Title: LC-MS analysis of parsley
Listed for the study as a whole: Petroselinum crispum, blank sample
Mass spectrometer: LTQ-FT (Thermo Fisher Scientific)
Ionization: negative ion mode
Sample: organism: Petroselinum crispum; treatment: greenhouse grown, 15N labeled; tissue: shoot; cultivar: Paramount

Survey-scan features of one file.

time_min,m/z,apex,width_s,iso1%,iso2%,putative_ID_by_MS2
9.68,501.9215,1.6e5,47,-,-,
9.78,386.9396,2.6e5,53,-,-,
9.78,500.9198,2.6e5,47,-,-,
9.78,502.9189,1.8e5,47,44,-,
9.86,272.9593,7.4e5,47,27,26,
9.86,516.8977,4.5e5,53,49,51,
9.94,402.9172,5.2e5,53,29,29,
9.94,288.9369,4.5e5,47,15,12,
10.02,532.8751,4.3e5,47,35,35,
10.02,418.8945,3.0e5,42,20,15,
10.02,548.8525,2.0e5,36,25,24,
10.02,304.9145,1.5e5,36,-,-,
10.02,662.8332,1.5e5,36,38,37,
10.76,716.6887,5.7e5,19,31,63,
10.76,632.7276,5.5e5,19,17,57,
10.76,548.7666,5.2e5,19,9,46,
10.76,380.8438,4.7e5,25,5,-,
10.76,464.8050,4.7e5,25,6,38,
10.76,296.8825,4.0e5,25,-,-,
10.76,884.6104,3.4e5,19,-,-,
10.76,886.6096,3.0e5,19,-,-,
10.76,968.5733,2.8e5,19,-,-,
10.76,970.5715,2.6e5,19,-,-,
10.76,1052.5320,1.9e5,19,-,-,
10.76,1054.5318,1.9e5,19,-,-,
10.82,800.6500,5.0e5,30,-,-,
11.04,644.6391,1.8e5,16,-,-,
11.04,560.6784,1.5e5,16,-,-,
11.28,800.6506,5.1e5,28,28,68,
11.28,884.6106,3.2e5,24,30,89,
11.28,970.5662,2.0e5,28,-,-,
11.28,1052.5277,1.7e5,24,-,-,
11.28,717.6860,1.6e5,24,-,-,
11.28,1054.5229,1.5e5,24,-,-,
11.40,722.6498,2.6e5,15,-,-,
11.40,806.6144,2.6e5,15,-,-,
11.40,684.6966,2.2e5,12,-,-,
11.40,600.7378,2.2e5,12,-,-,
11.40,808.6121,2.0e5,13,-,-,
11.40,890.5768,2.0e5,15,21,71,
11.40,516.7764,1.9e5,12,-,-,
11.40,974.5353,1.7e5,35,-,-,
11.40,724.6482,1.6e5,26,-,-,
11.40,432.8150,1.5e5,12,-,-,
11.40,976.5327,1.5e5,15,-,-,
11.43,716.6878,6.0e5,31,-,-,
11.43,718.6855,3.9e5,31,15,31,
11.43,968.5706,2.1e5,28,-,-,
11.47,548.7662,6.6e5,31,10,42,
11.47,632.7269,5.9e5,31,-,-,
11.47,380.8436,5.9e5,31,6,28,
11.47,296.8824,5.7e5,31,-,-,
11.47,464.8048,5.3e5,31,7,40,
11.47,634.7258,3.3e5,31,-,-,
11.51,706.6595,2.4e5,10,-,-,
11.51,212.9211,2.2e5,34,-,-,
11.51,708.6555,2.1e5,10,-,-,
11.51,622.6986,2.1e5,10,-,-,
11.51,792.6176,2.1e5,10,-,-,
11.51,790.6201,2.0e5,10,-,-,
11.51,624.6966,1.8e5,10,-,-,
11.51,538.7372,1.8e5,10,-,-,
11.51,876.5783,1.8e5,10,-,-,
11.51,540.7358,1.6e5,10,-,-,
11.60,225.0618,1.6e5,15,-,-,
11.82,333.0746,1.6e5,17,-,-,
11.82,377.0854,1.6e5,20,-,-,
11.89,489.1721,5.6e5,14,16,-,
11.89,295.1191,4.8e5,14,-,-,
11.89,399.2159,3.7e5,17,-,-,
11.89,147.0560,2.6e5,20,-,-,
12.09,195.0511,2.4e5,25,6,-,
12.09,147.0430,2.0e5,19,-,-,
12.09,215.0329,1.5e5,19,-,-,
12.17,225.0616,2.8e5,26,7,-,
12.24,329.1221,2.3e5,19,13,-,
12.31,217.0484,1.9e5,15,7,37,
12.36,181.0718,5.2e5,19,7,-,
12.36,227.0772,4.7e5,15,-,-,
12.41,343.1243,4.4e5,13,13,-,
12.41,389.1299,3.0e5,13,15,-,
12.41,491.1734,2.4e5,26,19,-,
12.48,651.2118,4.2e5,16,26,-,
12.48,237.0618,1.7e5,48,10,-,
12.53,407.1173,1.0e6,19,13,-,
12.53,245.0646,2.9e5,16,-,-,
12.53,581.1932,2.2e5,22,19,-,
12.58,567.1539,5.5e6,16,21,6,
12.58,1071.3212,9.6e5,14,40,17,
12.58,911.2853,6.1e5,14,33,11,
12.58,669.1027,4.7e5,16,20,12,
12.58,909.2692,3.8e5,14,34,-,
12.58,741.2292,3.5e5,16,31,20,
12.58,683.2029,1.7e5,19,30,-,
12.58,243.0491,1.5e5,19,-,-,
12.58,601.1354,1.5e5,20,-,-,
12.64,669.2097,8.6e5,16,25,7,
12.64,165.0406,2.0e5,29,-,-,
12.64,711.2216,2.0e5,19,26,-,
12.64,749.2322,1.9e5,19,28,-,
12.67,509.1723,2.2e5,21,17,-,
12.75,377.1067,3.2e5,19,12,-,
12.90,375.0914,3.3e5,11,13,-,
12.94,909.2700,3.1e5,11,35,-,
12.94,717.2069,2.8e5,11,26,-,
12.94,507.0500,2.0e5,11,13,-,
12.98,507.1566,2.1e5,16,20,-,
12.98,691.1822,1.8e5,8,-,-,
12.98,619.2117,1.6e5,10,-,-,
12.98,781.1962,1.6e5,10,27,-,
13.02,747.2166,5.7e6,26,28,9,
13.02,1089.3311,8.4e5,26,40,16,
13.02,477.1464,4.1e5,14,17,-,
13.02,1431.4464,3.6e5,14,54,27,
13.10,405.1015,6.6e6,24,14,4,
13.18,341.1089,2.3e6,24,14,3,
13.18,683.2249,1.8e6,21,27,8,
13.22,729.2293,7.5e6,21,28,9,
13.22,387.1144,3.2e6,24,15,3,
13.22,1071.3449,9.3e5,21,41,15,
13.22,1025.3399,5.9e5,21,40,15,
13.22,1367.4564,2.7e5,21,57,-,
13.33,549.1669,1.0e6,18,22,11,
13.33,891.2821,6.3e5,13,35,17,
13.33,207.0512,1.7e5,18,7,-,
13.37,719.2017,1.9e5,20,30,37,
13.37,933.2918,1.6e5,14,38,-,
13.43,875.2859,1.7e6,17,36,12,
13.43,1217.3985,2.6e5,14,48,-,
13.43,781.1939,2.4e5,20,25,-,
13.43,567.1539,2.3e5,12,-,-,
13.48,533.1712,7.7e6,24,22,6,
13.48,1037.3384,8.1e5,15,46,17,
13.53,695.2232,2.2e6,18,31,8,
13.53,1105.3036,1.5e5,21,41,25,
13.57,383.1190,6.2e6,21,15,3,
13.57,191.0561,5.7e6,21,9,1,
13.62,763.1893,3.6e5,24,29,18,
13.62,665.2136,1.7e5,24,30,-,
13.68,421.0749,2.3e5,21,15,-,
13.68,605.1557,1.6e5,18,23,-,
13.78,521.1718,5.4e5,12,20,-,
13.78,179.0562,3.0e5,12,-,-,
13.78,371.1192,1.7e5,20,-,-,
13.83,415.1091,2.0e5,12,-,-,
13.88,551.1818,1.7e6,13,-,-,
13.95,209.0667,3.4e6,11,-,-,
13.95,713.2338,3.0e6,11,-,-,
13.95,401.0932,3.3e5,11,-,-,
14.01,605.1927,7.3e5,12,24,-,
14.01,175.0249,7.1e5,12,-,-,
14.01,619.1743,6.7e5,12,-,-,
14.01,679.1921,3.2e5,12,25,-,
14.01,643.1712,2.7e5,12,-,-,
14.08,309.0676,5.4e5,13,-,-,
14.08,485.0987,2.2e5,13,-,-,
14.53,203.0198,5.5e5,28,8,1,
14.53,407.0464,1.9e5,19,15,-,
14.59,545.1350,7.2e5,31,20,6,
14.59,445.0022,1.5e5,25,15,9,
15.01,475.1302,2.7e5,43,19,5,
15.51,191.0198,2.0e5,55,7,-,
15.57,533.1358,2.9e5,59,22,6,
15.57,421.0024,1.7e5,51,14,8,
20.66,309.0677,5.4e5,16,-,-,
20.66,337.0778,4.3e5,21,14,-,
25.55,685.1821,1.5e5,33,29,8,
25.82,647.2028,2.5e5,23,27,-,
25.82,541.0977,2.3e5,65,23,11,
26.11,661.1826,3.3e5,22,27,-,
27.13,541.0977,5.3e5,19,23,11,
27.22,421.1350,1.9e5,21,19,-,
27.46,295.1035,2.5e5,49,13,-,
27.93,807.2950,1.7e5,24,39,17,
27.97,409.1715,4.9e5,56,19,3,C17H29O11-
28.19,443.1226,1.3e6,42,21,6,
28.55,407.1558,2.4e5,20,19,-,
28.68,409.1715,4.8e5,38,19,-,C17H29O11-
28.74,447.1506,3.9e5,22,21,-,
28.99,539.1980,1.9e5,42,25,-,
29.13,353.1454,1.6e5,19,15,-,
29.52,409.1347,1.5e5,38,-,-,
29.57,423.0600,1.8e5,18,16,4,
29.79,407.1559,1.8e5,32,19,-,
29.93,299.0773,2.4e5,37,16,2,
29.93,361.1139,2.1e5,37,16,-,
30.36,351.1298,2.0e5,35,16,-,
30.54,513.1830,2.6e5,29,23,5,
30.60,363.1663,3.3e5,20,19,-,
30.65,409.1717,1.7e6,20,19,3,
30.65,773.3446,6.6e5,16,38,11,
30.65,795.2919,4.0e5,17,40,12,
30.82,541.2139,2.5e5,20,24,6,
30.82,509.1878,1.9e5,25,24,-,
30.96,431.1196,1.4e6,30,21,4,
30.96,477.1251,4.8e5,30,21,5,
30.96,863.2446,4.5e5,27,39,10,
30.96,651.2269,4.1e5,16,30,9,
31.09,727.1933,3.0e5,36,30,10,
31.17,375.1663,4.3e5,20,18,-,
31.36,395.1924,2.1e5,21,18,-,
31.42,433.0988,3.5e5,37,18,4,
31.42,363.1662,1.9e5,21,17,-,
31.42,839.3179,1.8e5,14,38,15,
31.64,475.1455,9.2e5,33,22,5,
31.78,329.0879,2.2e5,31,16,-,
31.92,411.1508,7.9e5,25,18,-,
32.19,301.0567,2.6e5,44,13,-,
32.19,461.1303,2.1e5,31,20,4,
32.25,447.1141,9.1e5,28,20,4,
32.46,489.2189,2.9e5,20,21,5,
32.65,523.2032,1.8e5,29,26,-,
32.79,365.1455,3.4e5,18,15,-,
32.79,411.1509,2.8e5,18,19,3,
32.96,415.1823,1.8e5,22,19,3,
33.02,391.1610,1.2e6,22,19,-,
33.08,705.2604,6.8e5,19,35,25,
33.21,359.0984,7.2e5,23,17,3,
33.21,719.2021,3.2e5,19,34,-,
33.21,405.1038,1.6e5,23,18,3,
33.34,501.1247,2.8e5,28,20,-,
33.57,423.1508,1.5e6,23,19,4,
33.57,847.3075,2.5e5,19,39,14,
33.62,525.2186,3.1e5,24,26,-,
33.62,479.1814,1.6e5,27,21,5,
33.78,377.1455,1.6e5,21,18,-,
33.85,393.1768,2.7e5,25,19,-,
33.97,533.2452,2.4e5,20,25,-,
34.12,431.1558,2.4e6,20,21,4,
34.12,477.1616,5.5e5,20,23,-,
34.12,863.3175,2.6e5,16,39,15,
34.12,909.3233,1.6e5,16,50,18,
34.25,345.1192,1.8e5,17,16,-,
34.41,429.1799,1.6e5,16,20,-,
34.58,527.2348,5.5e5,22,26,5,
34.58,931.4032,2.1e5,14,43,-,
34.58,481.2281,1.6e5,14,25,-,
34.63,449.1666,8.2e5,23,20,-,
34.63,405.1768,6.3e5,23,20,-,
34.63,899.3400,4.9e5,15,42,13,
34.63,657.2075,1.8e5,19,28,9,
34.70,1061.3325,2.2e5,16,51,18,
34.70,907.3075,1.9e5,20,47,22,
34.77,611.1618,1.4e6,23,31,7,
34.77,457.1352,2.8e5,20,24,-,
34.77,503.1414,1.8e5,24,25,-,
34.85,903.2761,3.9e5,16,41,15,
34.85,1057.3027,3.9e5,19,49,19,
34.85,459.2087,3.0e5,16,20,-,
34.91,923.3029,2.2e5,17,47,-,
34.91,477.1622,1.7e5,19,18,-,
34.91,539.1985,1.6e5,21,23,-,
35.01,813.3025,8.9e5,25,39,13,
35.01,965.2799,2.1e5,22,43,16,
35.05,445.1351,5.0e6,26,21,5,
35.05,891.2761,3.5e6,17,43,14,
35.05,881.3293,6.6e5,14,41,14,
35.05,731.2034,5.3e5,22,33,10,
35.05,481.1935,1.8e5,34,-,-,
35.10,895.3071,3.4e5,34,40,-,
35.10,285.0619,3.3e5,34,-,-,
35.14,793.3133,8.2e5,13,39,18,
35.21,393.1769,9.9e5,19,20,-,
35.21,367.1612,5.3e5,33,17,3,
35.21,413.1668,4.6e5,30,18,4,
35.21,633.2406,1.8e5,21,27,-,
35.21,741.3544,1.6e5,14,-,-,
35.21,797.3441,1.6e5,19,39,-,
35.21,653.2282,1.5e5,24,26,-,
35.27,449.1674,2.4e5,19,25,-,
35.27,405.1768,1.8e5,19,21,-,
35.33,539.2339,1.8e5,16,27,-,
35.64,299.0774,8.0e5,27,15,3,
35.64,599.1619,4.8e5,21,28,6,
35.64,773.2904,1.9e5,16,34,14,
35.64,473.2063,1.5e5,16,26,-,
35.70,433.2081,4.6e5,18,23,-,
35.70,687.2862,2.8e5,18,34,11,
35.75,717.1873,7.0e5,20,31,9,
35.79,417.1039,6.4e6,28,19,4,
35.79,835.2141,2.2e6,24,37,12,
35.79,323.1348,8.1e5,20,14,2,
35.79,741.2453,7.6e5,17,31,10,
35.79,623.2194,4.8e5,18,26,7,
35.79,647.2774,1.9e5,11,29,-,
36.04,609.1469,2.2e5,16,28,-,C27H29O16-
36.04,843.2758,1.9e5,19,39,13,
36.11,595.1671,5.1e5,21,29,7,
36.27,457.1351,2.9e5,22,21,5,
36.40,425.1665,1.4e6,23,19,4,
36.40,805.3333,2.5e5,15,38,11,
36.47,379.1611,1.5e6,19,17,3,
36.47,673.2917,8.0e5,15,32,9,
36.47,293.1244,5.1e5,22,15,-,
36.47,503.2346,4.1e5,19,23,-,
36.47,863.3755,3.4e5,15,37,-,
36.47,523.2034,2.6e5,26,26,-,
36.71,521.1878,3.0e5,18,24,-,
36.77,609.1463,1.6e6,15,29,-,
36.77,935.2455,7.3e5,14,48,16,
36.77,505.1922,3.5e5,21,25,-,
36.77,459.1879,2.2e5,15,20,-,
36.77,639.1541,1.8e5,15,31,11,
36.83,785.2886,1.2e6,14,41,12,
36.83,457.1354,4.5e5,20,23,5,
36.83,783.2346,2.9e5,16,42,-,
36.83,965.2534,1.9e5,14,-,-,
36.89,833.3089,4.2e5,19,41,-,
36.89,843.3344,2.9e5,15,49,-,
36.94,705.2610,4.9e5,24,32,9,
36.94,371.0985,3.6e5,30,19,-,
36.94,751.2666,2.8e5,18,33,-,
36.98,651.1927,1.2e7,20,33,9,
36.98,977.2926,4.5e6,17,49,17,
36.98,325.0932,3.9e6,23,-,-,
36.98,769.2589,4.7e5,17,42,19,
36.98,163.0403,2.6e5,27,8,-,
36.98,1303.3935,1.9e5,14,77,30,
37.02,809.3090,8.9e5,16,35,11,
37.02,483.2087,6.6e5,26,21,5,
37.02,647.2189,1.5e5,16,31,9,
37.11,619.2237,1.8e5,15,27,-,
37.11,1291.3527,1.6e5,16,69,-,
37.16,965.2555,1.3e6,12,47,15,
37.16,813.2722,4.2e5,12,37,-,
37.16,787.3028,2.1e5,22,37,-,
37.16,293.1244,1.5e5,18,-,-,
37.21,639.1563,2.1e6,16,31,8,
37.21,685.1618,1.2e6,16,33,-,
37.21,487.1720,3.5e5,15,22,-,
37.21,1279.3156,3.5e5,13,-,-,
37.27,497.1856,1.6e5,20,23,-,
37.38,373.1505,4.9e5,19,15,-,
37.38,525.2206,1.5e5,18,-,-,
37.51,593.1506,6.8e6,16,31,8,
37.51,531.1719,4.6e5,24,26,-,
37.51,785.1909,3.9e5,20,42,-,
37.51,1187.3076,3.4e5,16,66,26,
37.51,1055.3597,1.9e5,20,60,-,
37.51,1125.3303,1.9e5,16,55,-,
37.59,1025.3119,2.5e5,17,49,-,
37.59,603.1933,1.9e5,17,32,-,
37.59,577.1774,1.8e5,24,31,-,
37.59,963.3338,1.7e5,17,47,-,
37.65,431.1561,3.8e5,25,21,-,
37.65,893.3667,3.8e5,25,45,23,
37.65,685.1624,3.0e5,21,-,-,
37.65,387.1664,2.0e5,25,19,-,
37.72,695.1461,1.6e5,16,32,-,
37.78,507.2081,1.4e6,46,24,-,
37.78,547.2609,3.4e5,16,25,-,
37.86,461.2030,7.3e5,38,23,4,
38.03,565.2501,1.8e6,22,28,6,
38.03,909.3597,3.4e5,22,44,-,
38.03,837.3385,1.9e5,15,33,-,
38.08,401.1453,5.6e6,22,19,3,
38.08,447.1507,5.0e6,18,21,4,
38.08,849.3012,2.0e6,15,42,14,
38.08,519.2445,6.6e5,18,26,5,
38.08,967.4027,5.3e5,18,49,-,
38.08,269.1033,2.7e5,22,16,-,
38.17,757.2541,6.3e5,18,35,12,
38.17,817.3124,2.8e5,15,41,-,
38.17,911.3775,1.9e5,22,41,12,
38.22,1097.2969,1.1e6,16,51,20,
38.22,737.2886,1.8e5,16,35,-,
38.27,695.1463,3.2e6,14,33,9,
38.27,651.1559,5.6e5,10,30,-,
38.27,1159.3698,2.9e5,11,59,-,
38.27,829.2195,2.6e5,13,-,-,
38.27,355.1010,1.5e5,23,15,-,
38.34,509.2242,1.0e6,22,24,4,
38.34,463.2189,4.8e5,22,21,5,
38.34,583.2030,4.5e5,18,29,-,
38.34,1213.3848,1.7e5,15,63,56,
38.34,771.1985,1.7e5,15,36,-,
38.41,563.2350,1.3e6,19,27,-,
38.41,485.2241,7.8e5,19,24,5,
38.41,517.2295,7.2e5,16,27,-,
38.41,439.2186,5.8e5,19,20,-,
38.41,727.2442,1.5e5,19,42,-,
38.48,765.3189,6.4e5,15,37,-,
38.48,843.3305,6.4e5,15,43,17,
38.48,789.3180,4.1e5,25,41,-,
38.48,459.1511,3.5e5,22,21,-,
38.48,509.1514,1.5e5,22,23,-,
38.53,785.2498,1.8e5,18,38,-,
38.59,361.0966,2.7e5,25,16,-,
38.59,687.1964,1.9e5,21,28,-,
38.59,375.1660,1.5e5,56,-,-,
38.65,325.0932,1.8e6,30,15,2,
38.65,651.1940,1.2e6,22,32,9,
38.65,787.3047,1.5e5,30,38,-,
38.70,1051.2556,1.6e6,15,51,19,
38.70,1451.3193,4.2e5,15,74,-,
38.70,769.2016,2.6e5,12,37,-,
38.77,725.1566,6.1e6,19,34,10,
38.77,681.1666,7.1e5,19,31,7,
38.77,863.2976,4.4e5,19,43,11,
38.77,519.1146,4.3e5,19,27,6,
